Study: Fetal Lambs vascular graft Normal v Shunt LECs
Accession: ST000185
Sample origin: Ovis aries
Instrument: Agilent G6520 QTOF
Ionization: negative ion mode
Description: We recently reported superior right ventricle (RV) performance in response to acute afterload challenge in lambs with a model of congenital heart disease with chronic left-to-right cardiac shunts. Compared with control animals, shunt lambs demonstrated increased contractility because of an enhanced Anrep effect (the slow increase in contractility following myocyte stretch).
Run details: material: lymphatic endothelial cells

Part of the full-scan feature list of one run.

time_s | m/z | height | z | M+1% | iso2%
129 | 192.993 | 3.9e3 | - | - | -
129 | 727.993 | 2.0e3 | 1 | 23 | -
129 | 386.817 | 1.8e3 | - | - | -
129 | 354.852 | 1.7e3 | - | - | -
129 | 470.883 | 1.6e3 | - | - | -
130 | 255.233 | 1.6e4 | - | - | -
130 | 207.010 | 6.9e3 | - | - | -
130 | 205.160 | 5.0e3 | - | - | -
131 | 235.017 | 3.7e3 | - | - | -
131 | 386.820 | 1.7e3 | - | - | -
133 | 381.229 | 1.7e3 | - | - | -
134 | 207.063 | 4.0e3 | - | - | -
134 | 352.853 | 2.1e3 | - | - | -
134 | 605.997 | 1.7e3 | - | - | -
134 | 203.009 | 1.7e3 | - | - | -
135 | 221.023 | 9.2e3 | 1 | 10 | -
135 | 249.016 | 4.1e3 | - | - | -
135 | 412.851 | 2.0e3 | - | - | -
135 | 192.881 | 1.9e3 | - | - | -
135 | 706.995 | 1.8e3 | - | - | -
138 | 182.964 | 1.6e3 | - | - | -
139 | 982.993 | 4.0e4 | - | - | -
139 | 955.973 | 3.6e4 | - | - | -
139 | 281.248 | 1.3e4 | - | - | -
139 | 201.025 | 1.3e4 | - | - | -
139 | 240.969 | 1.1e4 | 1 | 10 | 53
139 | 151.055 | 9.5e3 | - | - | -
139 | 279.233 | 7.0e3 | - | - | -
139 | 1015.987 | 6.4e3 | 1 | 25 | 11
139 | 217.003 | 4.9e3 | - | - | -
139 | 300.992 | 4.8e3 | - | - | -
139 | 244.966 | 4.5e3 | - | - | -
139 | 179.015 | 3.5e3 | - | - | -
139 | 410.857 | 3.3e3 | - | - | -
139 | 143.108 | 3.0e3 | - | - | -
139 | 408.860 | 2.8e3 | 1 | 27 | -
139 | 291.200 | 2.4e3 | - | - | -
139 | 311.168 | 2.3e3 | - | - | -
139 | 325.184 | 2.2e3 | - | - | -
139 | 194.878 | 2.0e3 | - | - | -
139 | 278.946 | 1.8e3 | - | - | -
139 | 196.876 | 1.8e3 | - | - | -
139 | 406.863 | 1.8e3 | - | - | -
139 | 319.231 | 1.8e3 | - | - | -
139 | 199.170 | 1.7e3 | - | - | -
145 | 188.941 | 6.5e3 | - | - | -
145 | 116.962 | 3.9e3 | - | - | -
145 | 294.903 | 2.8e3 | - | - | -
148 | 154.947 | 1.3e4 | - | - | -
148 | 172.958 | 1.2e4 | - | - | -
148 | 156.952 | 2.2e3 | - | - | -
148 | 138.943 | 1.8e3 | - | - | -
148 | 98.952 | 1.6e3 | - | - | -
149 | 186.972 | 3.6e3 | - | - | -
150 | 136.937 | 3.4e3 | - | - | -
150 | 233.046 | 1.8e3 | - | - | -
151 | 302.988 | 2.8e3 | 1 | 31 | 74
151 | 192.882 | 2.2e3 | - | - | -
151 | 361.011 | 2.1e3 | - | - | -
151 | 168.963 | 2.0e3 | - | - | -
151 | 280.949 | 1.9e3 | - | - | -
152 | 201.025 | 8.7e3 | - | - | -
152 | 187.008 | 4.0e3 | - | - | -
152 | 207.060 | 3.5e3 | - | - | -
152 | 194.878 | 2.7e3 | - | - | -
152 | 410.856 | 2.4e3 | - | - | -
152 | 605.997 | 1.8e3 | - | - | -
152 | 434.895 | 1.7e3 | - | - | -
153 | 202.987 | 2.1e3 | - | - | -
153 | 193.029 | 1.8e3 | - | - | -
153 | 418.891 | 1.6e3 | - | - | -
154 | 282.252 | 4.3e3 | - | - | -
154 | 254.901 | 2.4e3 | - | - | -
154 | 176.982 | 1.7e3 | - | - | -
155 | 311.169 | 4.8e3 | - | - | -
155 | 216.925 | 4.0e3 | - | - | -
155 | 276.948 | 3.5e3 | - | - | -
155 | 882.996 | 2.7e3 | - | - | -
155 | 129.091 | 1.9e3 | - | - | -
156 | 996.012 | 1.6e4 | - | - | -
156 | 279.233 | 1.3e4 | - | - | -
156 | 319.230 | 3.7e3 | 1 | 22 | -
156 | 165.037 | 1.9e3 | - | - | -
156 | 227.949 | 1.6e3 | - | - | -
157 | 220.922 | 2.3e3 | - | - | -
157 | 280.944 | 2.3e3 | - | - | -
158 | 982.992 | 7.5e4 | 1 | 21 | 4
158 | 119.036 | 5.2e4 | - | - | -
158 | 956.975 | 1.5e4 | - | - | -
158 | 968.000 | 1.4e4 | 1 | 20 | -
158 | 1015.984 | 1.2e4 | 1 | 28 | 11
158 | 293.066 | 3.7e3 | - | - | -
158 | 279.051 | 2.5e3 | - | - | -
158 | 1033.987 | 2.2e3 | 1 | 22 | -
158 | 293.191 | 2.0e3 | - | - | -
158 | 445.189 | 1.6e3 | - | - | -
158 | 1032.981 | 1.6e3 | - | - | -
159 | 278.944 | 3.2e3 | - | - | -
159 | 277.194 | 2.9e3 | - | - | -
159 | 199.169 | 2.5e3 | - | - | -
159 | 286.975 | 1.7e3 | - | - | -
160 | 116.928 | 4.2e3 | - | - | -
160 | 277.198 | 2.7e3 | - | - | -
160 | 295.228 | 2.3e3 | 1 | 27 | -
160 | 1008.031 | 1.7e3 | 1 | 27 | 59
161 | 151.056 | 2.0e5 | 1 | 5 | 1
161 | 955.973 | 7.7e4 | - | - | -
161 | 966.998 | 7.2e4 | - | - | -
161 | 121.044 | 2.8e4 | - | - | -
161 | 957.970 | 2.6e4 | 1 | 20 | 4
161 | 281.248 | 2.1e4 | - | - | -
161 | 137.039 | 1.3e4 | - | - | -
161 | 1072.057 | 7.2e3 | 1 | 24 | -
161 | 325.185 | 5.6e3 | - | - | -
161 | 120.038 | 4.6e3 | - | - | -
161 | 997.014 | 3.8e3 | 1 | 21 | -
161 | 855.977 | 3.5e3 | - | - | -
161 | 115.076 | 2.8e3 | - | - | -
161 | 339.201 | 2.5e3 | - | - | -
161 | 297.242 | 2.2e3 | - | - | -
161 | 478.910 | 1.8e3 | - | - | -
161 | 727.991 | 1.7e3 | - | - | -
162 | 305.217 | 5.2e3 | - | - | -
162 | 291.199 | 4.7e3 | - | - | -
162 | 1031.979 | 4.5e3 | - | - | -
162 | 201.113 | 3.7e3 | - | - | -
162 | 280.236 | 2.9e3 | - | - | -
162 | 171.102 | 2.1e3 | - | - | -
162 | 867.004 | 2.1e3 | - | - | -
162 | 297.153 | 2.0e3 | - | - | -
162 | 994.032 | 1.9e3 | - | - | -
162 | 978.978 | 1.8e3 | - | - | -
162 | 406.867 | 1.7e3 | - | - | -
163 | 412.853 | 1.6e3 | - | - | -
164 | 233.155 | 7.0e4 | 1 | 18 | -
164 | 235.180 | 5.6e3 | - | - | -
164 | 199.170 | 2.0e3 | - | - | -
164 | 794.950 | 1.7e3 | - | - | -
167 | 240.969 | 1.0e4 | - | - | -
167 | 242.967 | 5.8e3 | - | - | -
173 | 221.023 | 9.1e3 | - | - | -
173 | 217.003 | 5.3e3 | - | - | -
173 | 193.030 | 2.7e3 | - | - | -
177 | 194.937 | 2.1e3 | - | - | -
177 | 187.005 | 1.8e3 | - | - | -
182 | 244.966 | 3.8e3 | - | - | -
184 | 230.984 | 1.7e3 | - | - | -
184 | 252.902 | 1.6e3 | - | - | -
186 | 263.037 | 2.2e3 | - | - | -
186 | 187.008 | 1.9e3 | - | - | -
188 | 194.879 | 1.9e3 | - | - | -
194 | 233.045 | 1.6e3 | - | - | -
195 | 202.987 | 1.7e3 | - | - | -
199 | 235.011 | 3.7e3 | - | - | -
202 | 421.226 | 6.6e3 | 1 | 28 | 11
204 | 235.009 | 4.6e3 | - | - | -
204 | 304.987 | 1.8e3 | - | - | -
205 | 121.033 | 1.7e3 | - | - | -
206 | 276.947 | 1.9e3 | - | - | -
217 | 250.144 | 6.0e3 | - | - | -
217 | 339.200 | 2.8e3 | - | - | -
217 | 349.206 | 1.6e3 | - | - | -
218 | 193.030 | 2.2e3 | - | - | -
219 | 253.082 | 7.9e3 | 1 | 14 | -
219 | 265.147 | 2.9e3 | - | - | -
222 | 325.184 | 6.0e3 | - | - | -
228 | 248.974 | 2.5e4 | - | - | -
228 | 311.169 | 4.7e3 | 1 | 28 | -
230 | 339.326 | 2.8e3 | 1 | 28 | -
230 | 193.036 | 2.0e3 | - | - | -
233 | 311.295 | 8.0e3 | 1 | 26 | -
233 | 297.153 | 1.9e3 | - | - | -
233 | 239.067 | 1.8e3 | - | - | -
234 | 291.199 | 1.7e3 | - | - | -
242 | 135.971 | 1.6e3 | - | - | -
244 | 297.274 | 2.1e3 | - | - | -
244 | 202.987 | 1.8e3 | - | - | -
244 | 187.008 | 1.8e3 | - | - | -
248 | 323.253 | 1.9e3 | 1 | 19 | -
248 | 367.244 | 1.9e3 | 1 | 28 | -
249 | 285.270 | 1.0e4 | - | - | -
249 | 297.270 | 1.9e3 | - | - | -
251 | 379.251 | 4.7e3 | 1 | 34 | -
251 | 978.978 | 1.9e3 | - | - | -
251 | 305.218 | 1.8e3 | - | - | -
251 | 121.032 | 1.6e3 | - | - | -
252 | 283.265 | 4.2e5 | 1 | 19 | -
252 | 351.235 | 2.4e3 | - | - | -
254 | 171.101 | 2.9e3 | - | - | -
255 | 193.032 | 2.3e3 | - | - | -
255 | 365.266 | 2.1e3 | - | - | -
256 | 251.096 | 5.6e3 | - | - | -
257 | 351.229 | 3.4e3 | 1 | 24 | -
259 | 182.964 | 1.6e3 | - | - | -
260 | 325.185 | 2.2e3 | - | - | -
260 | 187.097 | 1.7e3 | - | - | -
261 | 269.248 | 9.3e3 | 1 | 23 | -
264 | 193.033 | 2.3e3 | - | - | -
264 | 410.853 | 1.7e3 | - | - | -
268 | 351.222 | 3.5e3 | - | - | -
